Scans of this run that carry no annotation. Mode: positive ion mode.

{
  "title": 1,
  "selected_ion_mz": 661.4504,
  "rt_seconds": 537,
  "mz_values": [661.4497, 157.0926, 495.2554, 591.4877, 658.1172, 659.6958, 551.3321, 659.1807, 659.4328, 583.3895, 429.2729, 235.9677, 176.0395, 333.2018, 371.2267, 487.3247, 647.7596, 659.3613],
  "intensity_values": [100, 3, 3, 2, 2, 2, 1, 1, 1, 1, 1, 1, 1, 1, 1, 1, 1, 1]
}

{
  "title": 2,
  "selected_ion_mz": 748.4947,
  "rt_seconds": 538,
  "mz_values": [745.1791, 745.5131, 744.8443, 745.8492, 725.8311, 725.4966, 726.1656, 746.1815, 726.4998, 746.5186],
  "intensity_values": [100, 82, 64, 39, 38, 35, 28, 17, 12, 6]
}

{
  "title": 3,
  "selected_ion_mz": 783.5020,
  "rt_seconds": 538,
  "mz_values": [725.8315, 725.4968, 726.1652, 726.5008, 726.8328, 759.8499, 727.1650],
  "intensity_values": [100, 91, 69, 35, 14, 5, 4]
}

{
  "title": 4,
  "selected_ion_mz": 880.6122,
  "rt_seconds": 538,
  "mz_values": [880.6124, 876.9302, 877.2692, 840.3304, 856.9138, 840.5828, 725.4929, 876.5929, 725.8309, 857.5806, 857.2535, 726.1637, 877.5974, 826.0754, 840.0818, 840.8353, 745.1793, 861.5969, 877.0939, 822.8909, 834.8159, 827.9009, 217.0858, 860.9286, 861.2547, 823.2300, 862.3510, 726.4935],
  "intensity_values": [100, 18, 16, 14, 12, 10, 10, 10, 9, 8, 8, 8, 7, 7, 7, 6, 5, 5, 5, 5, 5, 4, 4, 4, 4, 4, 4, 4]
}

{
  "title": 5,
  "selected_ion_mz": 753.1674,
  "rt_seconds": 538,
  "mz_values": [725.4971, 725.8314, 726.1652, 726.4993, 726.8362, 727.1678, 750.5005, 685.4397, 750.7554, 751.0037, 686.4421, 751.2518, 736.4943, 736.2424, 736.7448, 750.1799, 710.9781],
  "intensity_values": [100, 100, 69, 39, 28, 12, 11, 10, 10, 10, 8, 7, 6, 5, 4, 4, 4]
}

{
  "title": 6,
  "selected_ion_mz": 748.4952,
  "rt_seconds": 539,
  "mz_values": [745.1787, 745.5137, 744.8434, 745.8472, 725.8318, 725.4971, 726.1656, 746.1830, 726.4996, 746.5160],
  "intensity_values": [100, 79, 67, 38, 36, 32, 25, 16, 12, 5]
}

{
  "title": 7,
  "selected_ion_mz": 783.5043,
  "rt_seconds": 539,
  "mz_values": [725.8315, 725.4960, 726.1653, 726.4977, 726.8329, 727.1710, 759.5189, 759.8510],
  "intensity_values": [100, 84, 77, 28, 12, 6, 5, 5]
}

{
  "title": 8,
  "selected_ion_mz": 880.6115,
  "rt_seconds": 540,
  "mz_values": [880.6128, 876.9326, 840.3290, 840.5875, 857.2573, 726.1672, 877.2672, 725.4997, 840.8289, 725.8323, 840.0897, 745.1740, 877.6031, 876.6032, 857.5921, 834.8022, 861.2645, 841.0813, 828.2394, 861.6075, 827.9001, 835.0585, 835.3141, 822.8900, 826.0743, 826.3218, 744.8405, 823.2250],
  "intensity_values": [100, 21, 19, 14, 10, 10, 10, 10, 9, 9, 9, 8, 8, 7, 7, 7, 7, 6, 5, 5, 5, 5, 5, 5, 5, 5, 4, 4]
}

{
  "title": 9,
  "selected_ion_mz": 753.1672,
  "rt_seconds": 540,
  "mz_values": [725.8325, 725.4964, 726.1636, 726.5007, 726.8345, 750.7546, 685.4345, 750.5048, 751.0034, 751.2564, 727.1664, 686.4426, 751.5035, 736.4979, 735.9959, 750.1821, 736.2462, 710.7264, 750.0068, 734.8354],
  "intensity_values": [100, 93, 76, 44, 21, 17, 12, 12, 10, 8, 8, 8, 6, 6, 5, 5, 5, 4, 4, 4]
}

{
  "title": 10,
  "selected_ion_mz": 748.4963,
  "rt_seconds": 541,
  "mz_values": [745.1802, 745.5148, 744.8455, 745.8497, 725.8328, 725.4987, 726.1672, 746.1844, 726.5021, 746.5179, 726.8355],
  "intensity_values": [100, 74, 62, 36, 31, 26, 20, 13, 10, 5, 4]
}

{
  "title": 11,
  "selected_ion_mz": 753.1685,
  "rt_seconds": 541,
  "mz_values": [725.8328, 725.4988, 726.1674, 726.5024, 726.8364, 685.4409, 751.0012, 750.7562, 750.5020, 751.2593, 736.2455, 727.1698, 735.9946, 686.4394, 710.7239, 750.2597, 751.5073, 736.7422, 710.4733, 710.9788],
  "intensity_values": [100, 97, 87, 47, 32, 18, 16, 13, 11, 11, 10, 9, 9, 7, 7, 7, 7, 5, 4, 4]
}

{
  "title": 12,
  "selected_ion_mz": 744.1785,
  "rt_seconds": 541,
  "mz_values": [725.8338, 744.1732, 725.4980, 726.1682, 726.5007, 740.8436, 740.5081, 741.1785, 726.8365, 741.5068, 737.5082, 725.2416, 724.9891, 725.7357, 699.7240, 725.9827, 438.2803, 496.3264],
  "intensity_values": [100, 80, 78, 54, 26, 19, 17, 15, 8, 6, 6, 5, 5, 5, 5, 4, 4, 4]
}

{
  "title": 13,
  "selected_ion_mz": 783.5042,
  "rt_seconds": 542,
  "mz_values": [725.8318, 725.4982, 726.1679, 726.5019, 726.8352, 759.5172, 736.4932, 759.8567, 764.5297],
  "intensity_values": [100, 86, 63, 32, 15, 5, 5, 5, 4]
}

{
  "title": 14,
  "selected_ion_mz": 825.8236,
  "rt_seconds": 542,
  "mz_values": [825.8246, 823.5597, 823.2316, 822.8973, 744.8464, 745.1774, 725.8324, 783.7790, 745.5110, 764.5280, 725.4964, 784.0239, 783.5239, 823.9059, 726.1659, 824.2990, 764.8602, 784.2765, 823.8034, 764.1918, 824.0594, 809.5408, 809.2936, 809.0468, 822.5464, 745.8481, 787.0345, 784.5271],
  "intensity_values": [100, 31, 25, 25, 23, 20, 20, 18, 15, 15, 14, 14, 14, 12, 12, 12, 11, 11, 10, 10, 10, 10, 10, 8, 7, 7, 7, 6]
}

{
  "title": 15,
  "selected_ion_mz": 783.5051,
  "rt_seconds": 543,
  "mz_values": [725.8333, 725.4970, 726.1663, 726.5020, 726.8375, 759.8560, 759.5182, 764.1948, 760.1906, 744.8429, 745.1766, 764.5312, 736.2475, 762.0114, 736.7446, 736.4937],
  "intensity_values": [100, 88, 75, 34, 14, 8, 6, 6, 6, 5, 5, 5, 5, 4, 4, 4]
}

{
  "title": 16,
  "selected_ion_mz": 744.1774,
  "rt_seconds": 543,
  "mz_values": [725.8330, 725.4980, 744.1735, 726.1674, 726.5019, 740.5079, 740.8402, 741.1798, 725.2422, 726.8336, 724.9864, 467.3073, 741.5130, 447.2905, 117.0568, 742.5046, 409.2557, 563.3741, 737.5043],
  "intensity_values": [100, 97, 82, 62, 23, 16, 14, 10, 9, 8, 8, 6, 6, 6, 6, 5, 5, 4, 4]
}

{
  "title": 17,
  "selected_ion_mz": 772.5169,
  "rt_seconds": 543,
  "mz_values": [745.1804, 725.4964, 744.8462, 725.8325, 745.5148, 726.1683, 772.5199, 745.8483, 746.1829, 769.5204, 726.4957, 769.1855, 744.5052, 769.8541, 744.1710, 726.8354, 768.8558, 746.5190, 769.7482, 770.5012, 736.4940, 770.0055, 736.7487, 750.5089, 736.2468, 769.9224, 725.2333, 769.2643],
  "intensity_values": [100, 81, 80, 76, 63, 47, 38, 35, 31, 25, 24, 19, 16, 14, 12, 11, 10, 9, 9, 9, 8, 7, 7, 7, 6, 6, 6, 5]
}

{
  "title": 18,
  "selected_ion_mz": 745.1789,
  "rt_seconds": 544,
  "mz_values": [745.1784, 725.8300, 725.4965, 726.1666, 726.5015, 726.8365, 438.2838, 725.2380, 724.9829, 447.2820, 389.2423, 186.0996, 496.3270, 699.4719, 409.2585, 117.0557, 525.3463, 467.3007, 742.7522, 175.1067, 157.0738, 505.3353, 699.9706, 743.4969, 351.2150, 725.9852],
  "intensity_values": [100, 15, 15, 9, 4, 2, 1, 1, 1, 1, 1, 1, 1, 1, 1, 1, 1, 1, 1, 1, 1, 1, 1, 1, 1, 1]
}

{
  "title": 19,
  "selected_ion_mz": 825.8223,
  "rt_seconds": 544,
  "mz_values": [825.8199, 823.2286, 823.5568, 745.1827, 744.8423, 764.5267, 764.8596, 822.8954, 783.7745, 784.0219, 745.5144, 823.7969, 764.1942, 824.0486, 824.3008, 823.8951, 809.5408, 725.8285, 784.2769, 809.2935, 783.5260, 787.0296, 725.4998, 745.8459, 822.5580, 787.2763, 809.7893, 765.1932],
  "intensity_values": [100, 29, 28, 28, 22, 22, 20, 19, 17, 17, 16, 16, 15, 15, 14, 13, 12, 12, 12, 11, 10, 9, 9, 8, 7, 7, 7, 7]
}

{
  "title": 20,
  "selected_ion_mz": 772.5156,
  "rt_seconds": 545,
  "mz_values": [745.1769, 744.8458, 725.8311, 725.4937, 745.5128, 772.5160, 726.1644, 745.8474, 746.1827, 726.5001, 769.5184, 769.1823, 744.1735, 744.5050, 736.2415, 746.5140, 768.8527, 736.4931, 725.2391, 769.7258, 769.2659, 750.7561, 769.8463, 726.8351, 687.4423, 750.5051, 725.7299, 770.1898],
  "intensity_values": [100, 97, 82, 78, 77, 55, 49, 45, 31, 27, 24, 19, 17, 16, 16, 12, 10, 10, 9, 9, 8, 8, 8, 7, 6, 6, 6, 6]
}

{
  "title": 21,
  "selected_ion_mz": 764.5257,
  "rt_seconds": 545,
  "mz_values": [764.5244, 745.1777, 744.8432, 761.7601, 762.0106, 761.5098, 745.5136, 762.2626, 745.8474, 685.4355, 725.8301, 762.5131, 744.5099, 747.2505, 725.4921, 746.1807, 744.1735, 747.4976, 746.9991, 726.1658, 686.4427, 747.7434, 760.8563, 762.7576, 725.2415, 760.5241, 763.0162, 725.7319],
  "intensity_values": [100, 59, 59, 38, 34, 31, 30, 25, 17, 16, 11, 11, 11, 10, 8, 8, 7, 7, 6, 6, 6, 5, 5, 4, 4, 4, 4, 4]
}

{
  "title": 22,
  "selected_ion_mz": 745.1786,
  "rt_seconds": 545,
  "mz_values": [745.1784, 725.4963, 725.8317, 726.1646, 726.4966, 725.2352, 726.8306, 699.7219, 724.9912, 496.3235, 438.2795, 699.9741, 447.2873, 743.2491, 389.2427, 467.3028, 725.7333, 186.0991, 725.9841, 505.3277, 563.3728, 699.4689, 409.2590, 175.1058, 742.5042, 743.0038, 741.5023, 728.4932],
  "intensity_values": [100, 13, 11, 6, 3, 2, 1, 1, 1, 1, 1, 1, 1, 1, 1, 1, 1, 1, 1, 1, 1, 1, 1, 1, 1, 1, 1, 1]
}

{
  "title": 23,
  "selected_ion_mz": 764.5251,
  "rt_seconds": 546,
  "mz_values": [764.5258, 744.8441, 745.1772, 761.7606, 762.0098, 745.5141, 761.5118, 762.2622, 745.8478, 762.5135, 685.4354, 725.4911, 762.7691, 744.5084, 746.1832, 744.1726, 747.7488, 746.9938, 726.1605, 747.5003, 725.8309, 747.2484, 725.2356, 760.8612, 740.5015, 686.4379, 761.1940, 761.2644],
  "intensity_values": [100, 58, 57, 40, 38, 31, 25, 25, 16, 16, 13, 10, 8, 8, 8, 7, 7, 7, 6, 6, 6, 5, 5, 5, 4, 4, 4, 4]
}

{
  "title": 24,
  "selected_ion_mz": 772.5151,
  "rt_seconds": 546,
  "mz_values": [745.1778, 744.8422, 745.5137, 772.5164, 725.8292, 725.4946, 726.1653, 745.8466, 746.1830, 769.5219, 769.1836, 726.5010, 744.5076, 736.4923, 736.2451, 744.1723, 735.9915, 746.5148, 769.8572, 769.7583, 725.2408, 768.8569, 726.8394, 751.0079, 728.4946, 758.5014, 750.5016, 736.9999],
  "intensity_values": [100, 80, 59, 58, 57, 47, 43, 41, 26, 20, 13, 13, 12, 12, 11, 11, 9, 8, 8, 8, 7, 7, 7, 7, 6, 6, 5, 5]
}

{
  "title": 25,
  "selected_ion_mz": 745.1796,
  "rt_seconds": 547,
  "mz_values": [745.1787, 725.4952, 725.8320, 726.1660, 726.4977, 725.2360, 725.7350, 726.8333, 409.2574, 699.7198, 724.9880, 117.0580, 496.3236, 186.0987, 438.2803, 699.4677, 725.9914, 496.8310, 447.2840, 554.3716, 737.5067, 175.1053, 699.9727, 505.3301, 742.5064, 710.7280, 621.4182, 389.2425],
  "intensity_values": [100, 12, 9, 5, 3, 1, 1, 1, 1, 1, 1, 1, 1, 1, 1, 1, 1, 1, 1, 1, 1, 1, 1, 1, 1, 1, 1, 1]
}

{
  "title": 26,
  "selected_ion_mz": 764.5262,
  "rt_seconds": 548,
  "mz_values": [764.5263, 745.1782, 744.8439, 762.0095, 761.7588, 745.5139, 761.5108, 762.2612, 745.8472, 762.5108, 725.4901, 685.4363, 725.2305, 762.7629, 746.1832, 747.5032, 761.2701, 760.8586, 746.9989, 725.8351, 724.9870, 744.1704, 744.5074, 747.2514, 686.4427, 726.5028, 761.1909, 751.0081],
  "intensity_values": [100, 55, 52, 39, 38, 29, 25, 23, 16, 13, 12, 11, 7, 7, 7, 5, 5, 5, 5, 4, 4, 4, 4, 4, 4, 3, 3, 3]
}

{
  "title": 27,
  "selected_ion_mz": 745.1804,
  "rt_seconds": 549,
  "mz_values": [745.1795, 725.4974, 725.8313, 726.1640, 726.5021, 725.2390, 699.7195, 467.3011, 725.7361, 725.9841, 409.2591, 743.0086, 726.8374, 117.0570, 447.2868, 724.9877, 742.4982, 438.2791, 525.3508, 743.2643, 699.9720, 496.3238, 505.3269, 743.4879, 741.7217, 699.4724, 175.1075, 389.2387],
  "intensity_values": [100, 8, 8, 5, 3, 1, 1, 1, 1, 1, 1, 1, 1, 1, 1, 1, 1, 1, 1, 1, 1, 1, 1, 1, 1, 1, 1, 1]
}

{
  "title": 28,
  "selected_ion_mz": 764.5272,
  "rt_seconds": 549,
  "mz_values": [764.5284, 745.1798, 744.8454, 761.7627, 762.0118, 761.5109, 745.5145, 762.2620, 745.8470, 762.5131, 685.4385, 725.4944, 746.1847, 744.1693, 760.8575, 762.7593, 725.2385, 686.4423, 747.2491, 747.0002, 744.5086, 747.5048, 724.9880, 725.8333, 750.7580, 761.2739, 761.0185, 725.9865],
  "intensity_values": [100, 55, 53, 43, 38, 30, 29, 24, 15, 14, 8, 8, 7, 6, 6, 5, 5, 5, 5, 5, 4, 4, 4, 4, 3, 3, 3, 3]
}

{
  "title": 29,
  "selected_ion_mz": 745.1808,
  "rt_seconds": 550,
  "mz_values": [745.1805, 725.4957, 725.8357, 726.1680, 726.5010, 725.2385, 467.3025, 724.9840, 175.1068, 743.0049, 699.9676, 699.7138, 725.7379, 117.0581, 380.2368, 743.2534, 389.2415, 700.2263, 725.9846, 583.3912, 699.4795, 496.8280, 737.5040, 743.5037, 742.5013, 313.1831, 681.1339],
  "intensity_values": [100, 6, 5, 2, 2, 2, 1, 1, 1, 1, 1, 1, 1, 1, 1, 1, 1, 1, 1, 1, 1, 1, 1, 1, 1, 1, 1]
}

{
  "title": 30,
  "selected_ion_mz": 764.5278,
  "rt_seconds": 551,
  "mz_values": [764.5277, 745.1807, 744.8445, 761.7601, 762.0133, 761.5113, 745.5134, 762.2626, 745.8496, 762.5162, 762.7654, 725.4891, 746.1810, 760.8588, 685.4347, 725.2359, 724.9828, 725.7318, 761.2657, 763.0134, 747.2581, 747.0045, 725.8336, 725.9869, 747.4982, 686.4431, 750.5106, 744.5142],
  "intensity_values": [100, 49, 47, 42, 38, 32, 29, 25, 16, 12, 7, 7, 5, 5, 5, 4, 4, 4, 3, 3, 3, 3, 3, 3, 3, 3, 3, 2]
}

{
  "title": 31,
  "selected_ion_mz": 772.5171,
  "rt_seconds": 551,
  "mz_values": [745.1789, 744.8463, 745.5140, 772.5186, 725.4926, 745.8494, 725.8378, 746.1853, 736.2474, 726.1621, 769.5201, 735.9899, 736.4960, 736.7390, 769.1847, 746.5155, 725.2338, 726.4985, 751.0063, 768.8535, 726.8353, 725.7328, 726.2350, 751.2551, 769.8535, 728.2421, 754.1738, 736.9933],
  "intensity_values": [100, 86, 72, 56, 49, 33, 32, 24, 17, 15, 14, 13, 13, 11, 11, 11, 11, 11, 8, 8, 7, 7, 6, 6, 6, 6, 6, 6]
}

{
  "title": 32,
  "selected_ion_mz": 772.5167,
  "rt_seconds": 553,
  "mz_values": [745.1778, 744.8425, 745.5115, 725.4935, 745.8456, 725.8326, 772.5192, 746.1818, 726.1668, 725.2401, 736.2499, 726.5052, 769.5076, 735.9911, 750.7509, 736.4988, 746.5221, 736.9998, 724.9863, 751.0043, 744.5030, 769.1765, 725.7355, 736.7390, 725.9886],
  "intensity_values": [100, 74, 70, 31, 24, 24, 23, 18, 15, 14, 14, 12, 11, 10, 8, 8, 8, 7, 7, 6, 6, 5, 5, 5, 4]
}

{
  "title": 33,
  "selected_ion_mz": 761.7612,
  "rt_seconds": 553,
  "mz_values": [759.8563, 759.5180, 761.7606, 760.1912, 744.8443, 745.1793, 745.5116, 725.2349, 725.4883, 745.8470, 725.7341, 758.2548, 724.9849, 759.0099, 758.5054, 736.7377, 759.1948, 102.0906, 714.4798, 519.2529, 744.1683, 758.8494, 760.1085, 725.8540, 758.9259, 714.2328, 736.4985, 685.4327],
  "intensity_values": [100, 72, 68, 59, 42, 32, 16, 14, 13, 8, 7, 6, 6, 5, 5, 5, 5, 5, 5, 4, 4, 4, 4, 4, 4, 4, 4, 4]
}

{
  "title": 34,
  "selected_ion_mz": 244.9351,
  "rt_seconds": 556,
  "mz_values": [124.0541, 148.0570, 80.9066, 165.0861, 107.0243, 184.8652, 104.9565, 125.0555, 82.9052],
  "intensity_values": [100, 23, 12, 9, 9, 6, 6, 5, 4]
}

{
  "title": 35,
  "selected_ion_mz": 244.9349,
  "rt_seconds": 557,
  "mz_values": [124.0540, 148.0578, 80.9070, 165.0865, 107.0253, 184.8643, 83.0212, 82.9042],
  "intensity_values": [100, 19, 14, 11, 7, 5, 5, 4]
}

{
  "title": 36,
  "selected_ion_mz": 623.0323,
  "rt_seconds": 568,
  "mz_values": [540.0027, 623.0317, 477.9840, 558.0142, 475.9887, 393.9619, 455.9824, 415.9639, 228.9629, 413.9698, 331.9417, 541.0070, 351.9487, 289.9285, 457.9793, 353.9450, 333.9384, 329.9456, 290.9104, 291.9237, 373.9518, 391.9661],
  "intensity_values": [100, 77, 37, 34, 24, 23, 20, 15, 13, 13, 12, 8, 8, 6, 5, 5, 5, 5, 5, 4, 4, 4]
}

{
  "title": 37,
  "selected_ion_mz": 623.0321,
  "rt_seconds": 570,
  "mz_values": [540.0034, 623.0315, 477.9860, 558.0151, 393.9618, 475.9875, 455.9810, 413.9700, 331.9417, 415.9652, 541.0047, 351.9495, 289.9279, 457.9786, 353.9435, 269.9206, 291.9239, 329.9445, 373.9537, 333.9362],
  "intensity_values": [100, 80, 35, 33, 23, 20, 17, 14, 14, 13, 9, 8, 6, 6, 5, 5, 5, 5, 5, 4]
}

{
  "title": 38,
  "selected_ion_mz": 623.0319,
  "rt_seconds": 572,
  "mz_values": [540.0035, 623.0311, 477.9846, 558.0140, 475.9890, 393.9621, 455.9814, 331.9406, 413.9679, 415.9648, 541.0062, 351.9485, 289.9285, 457.9766, 290.9117, 353.9448, 287.9327, 329.9449, 333.9366, 291.9242, 395.9581, 373.9535],
  "intensity_values": [100, 77, 36, 30, 24, 23, 19, 15, 14, 12, 11, 8, 7, 7, 6, 6, 5, 5, 5, 5, 5, 5]
}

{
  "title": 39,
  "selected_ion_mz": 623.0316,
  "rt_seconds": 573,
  "mz_values": [540.0027, 623.0311, 477.9845, 558.0150, 475.9887, 393.9619, 455.9815, 413.9686, 415.9650, 331.9407, 351.9501, 541.0040, 289.9264, 457.9770, 125.9589, 353.9452, 291.9231, 290.9128, 287.9320, 269.9184, 333.9373],
  "intensity_values": [100, 79, 40, 33, 22, 21, 19, 15, 14, 12, 9, 9, 7, 6, 5, 5, 5, 4, 4, 4, 4]
}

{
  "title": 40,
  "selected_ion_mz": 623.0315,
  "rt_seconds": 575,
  "mz_values": [540.0034, 623.0310, 477.9843, 558.0139, 393.9619, 475.9881, 455.9817, 413.9694, 415.9649, 331.9416, 351.9482, 289.9287, 541.0052, 457.9786, 353.9431, 269.9209, 290.9126, 287.9320, 395.9576, 373.9545],
  "intensity_values": [100, 75, 38, 31, 25, 23, 21, 15, 13, 11, 10, 8, 7, 6, 5, 5, 5, 4, 4, 4]
}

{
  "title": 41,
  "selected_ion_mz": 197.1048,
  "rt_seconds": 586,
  "mz_values": [132.9265, 150.9397, 72.8950, 98.9382, 142.9239, 138.0354, 70.9149, 155.9458, 114.9130, 116.9505, 90.9091, 111.9496, 173.9584, 168.9527, 110.0357, 148.9408, 195.0626, 134.9658, 130.9301, 108.9229, 123.0091],
  "intensity_values": [100, 98, 31, 29, 24, 19, 18, 17, 13, 12, 12, 11, 11, 9, 6, 5, 5, 5, 5, 4, 4]
}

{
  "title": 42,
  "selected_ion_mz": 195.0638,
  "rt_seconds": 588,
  "mz_values": [132.9266, 150.9397, 138.0353, 72.8947, 142.9235, 70.9150, 168.9527, 110.0360, 155.9463, 195.0633, 114.9136, 90.9091, 111.9496, 173.9580, 148.9443, 130.9308, 123.0101, 70.0225],
  "intensity_values": [100, 91, 45, 36, 30, 20, 14, 14, 12, 12, 12, 11, 10, 9, 9, 8, 6, 4]
}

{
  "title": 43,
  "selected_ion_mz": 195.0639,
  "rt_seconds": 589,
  "mz_values": [132.9267, 150.9396, 138.0353, 72.8946, 142.9238, 70.9148, 123.0095, 114.9131, 195.0636, 155.9452, 168.9520, 111.9490, 110.0365, 90.9095, 148.9439, 173.9587, 130.9310, 129.9627, 88.9297],
  "intensity_values": [100, 93, 49, 37, 29, 18, 13, 13, 13, 13, 12, 11, 11, 10, 8, 8, 7, 5, 4]
}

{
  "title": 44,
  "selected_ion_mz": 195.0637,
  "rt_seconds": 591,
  "mz_values": [132.9266, 150.9393, 138.0351, 72.8948, 142.9234, 70.9148, 110.0364, 90.9088, 195.0636, 114.9132, 155.9447, 173.9583, 168.9524, 123.0098, 111.9491, 130.9300, 148.9442, 98.0231, 88.9283, 154.0451, 83.0201, 129.9626, 70.8996],
  "intensity_values": [100, 96, 64, 36, 26, 24, 22, 18, 18, 17, 16, 15, 14, 11, 10, 9, 9, 6, 5, 5, 5, 5, 4]
}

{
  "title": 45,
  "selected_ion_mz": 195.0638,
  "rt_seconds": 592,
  "mz_values": [132.9267, 150.9397, 138.0356, 72.8949, 142.9236, 110.0361, 70.9148, 114.9135, 90.9092, 155.9449, 195.0635, 168.9523, 123.0097, 148.9438, 173.9584, 111.9494, 130.9309, 154.0442, 88.9285, 70.0221, 100.9063, 83.0211],
  "intensity_values": [100, 93, 60, 33, 21, 18, 17, 15, 13, 13, 13, 12, 11, 10, 9, 8, 7, 6, 5, 5, 4, 4]
}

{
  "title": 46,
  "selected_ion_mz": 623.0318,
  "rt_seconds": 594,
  "mz_values": [540.0038, 623.0317, 477.9849, 558.0148, 393.9621, 475.9891, 455.9814, 413.9695, 331.9420, 415.9651, 351.9500, 541.0064, 289.9280, 457.9776, 373.9544, 353.9451, 290.9129, 269.9197, 329.9461, 287.9320, 333.9370, 395.9588, 125.9586, 478.9816],
  "intensity_values": [100, 73, 37, 35, 24, 23, 21, 17, 15, 14, 11, 9, 8, 7, 6, 5, 5, 5, 5, 5, 4, 4, 4, 4]
}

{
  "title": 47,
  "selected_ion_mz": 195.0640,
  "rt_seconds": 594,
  "mz_values": [132.9267, 150.9399, 138.0354, 72.8949, 110.0358, 195.0635, 142.9238, 70.9151, 90.9088, 130.9304, 168.9522, 155.9455, 114.9137, 154.0441, 173.9587, 111.9500, 123.0096, 148.9433, 98.0222, 124.0790, 70.0221, 129.9636],
  "intensity_values": [100, 90, 73, 33, 24, 21, 19, 14, 12, 12, 12, 11, 11, 10, 10, 9, 9, 7, 6, 5, 5, 4]
}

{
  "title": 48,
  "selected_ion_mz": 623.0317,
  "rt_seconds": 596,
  "mz_values": [540.0032, 623.0313, 477.9849, 558.0148, 393.9619, 475.9881, 455.9817, 413.9693, 331.9416, 415.9646, 351.9492, 289.9279, 541.0054, 457.9774, 269.9201, 353.9454, 290.9124, 287.9323, 373.9547, 395.9582, 329.9460, 311.9334, 333.9372, 291.9237],
  "intensity_values": [100, 71, 40, 35, 26, 25, 21, 16, 14, 13, 11, 9, 9, 7, 5, 5, 5, 5, 5, 5, 4, 4, 4, 4]
}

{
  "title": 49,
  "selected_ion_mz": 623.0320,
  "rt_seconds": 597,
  "mz_values": [540.0035, 623.0312, 477.9842, 558.0153, 393.9619, 475.9888, 455.9813, 413.9691, 331.9419, 415.9648, 351.9492, 541.0063, 289.9279, 457.9775, 269.9200, 290.9121, 291.9232, 287.9325, 373.9548, 395.9577, 353.9444, 329.9435, 333.9368, 125.9587],
  "intensity_values": [100, 73, 40, 34, 24, 24, 19, 15, 14, 14, 9, 8, 8, 6, 5, 5, 5, 5, 5, 5, 5, 5, 4, 4]
}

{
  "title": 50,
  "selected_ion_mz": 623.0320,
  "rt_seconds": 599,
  "mz_values": [540.0034, 623.0310, 477.9844, 558.0145, 393.9615, 475.9893, 455.9821, 413.9692, 415.9649, 331.9422, 351.9488, 541.0063, 289.9275, 457.9779, 269.9201, 290.9126, 353.9451, 373.9545, 287.9326, 125.9589, 333.9361, 395.9582, 291.9240, 478.9819],
  "intensity_values": [100, 71, 40, 32, 27, 25, 23, 17, 15, 14, 9, 9, 8, 7, 6, 6, 5, 5, 5, 5, 5, 5, 4, 4]
}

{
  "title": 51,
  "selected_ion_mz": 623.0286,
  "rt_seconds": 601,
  "mz_values": [540.0008, 623.0288, 477.9818, 558.0120, 475.9861, 393.9597, 455.9797, 413.9669, 331.9402, 415.9630, 541.0032, 351.9474, 289.9264, 457.9752, 373.9524, 269.9182, 290.9101, 291.9231, 353.9424, 395.9568, 329.9445, 125.9582, 333.9359],
  "intensity_values": [100, 75, 38, 34, 24, 22, 20, 16, 14, 13, 10, 10, 8, 7, 5, 5, 5, 5, 5, 5, 5, 4, 4]
}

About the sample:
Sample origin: Paenibacillus
MS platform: impact HD
Time: 96 h
Medium: Nutrient Broth
Treatment: no additive
Material: bacterial culture extract
Title: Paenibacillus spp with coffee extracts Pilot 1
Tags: Paenibacillus, Coffee
MassIVE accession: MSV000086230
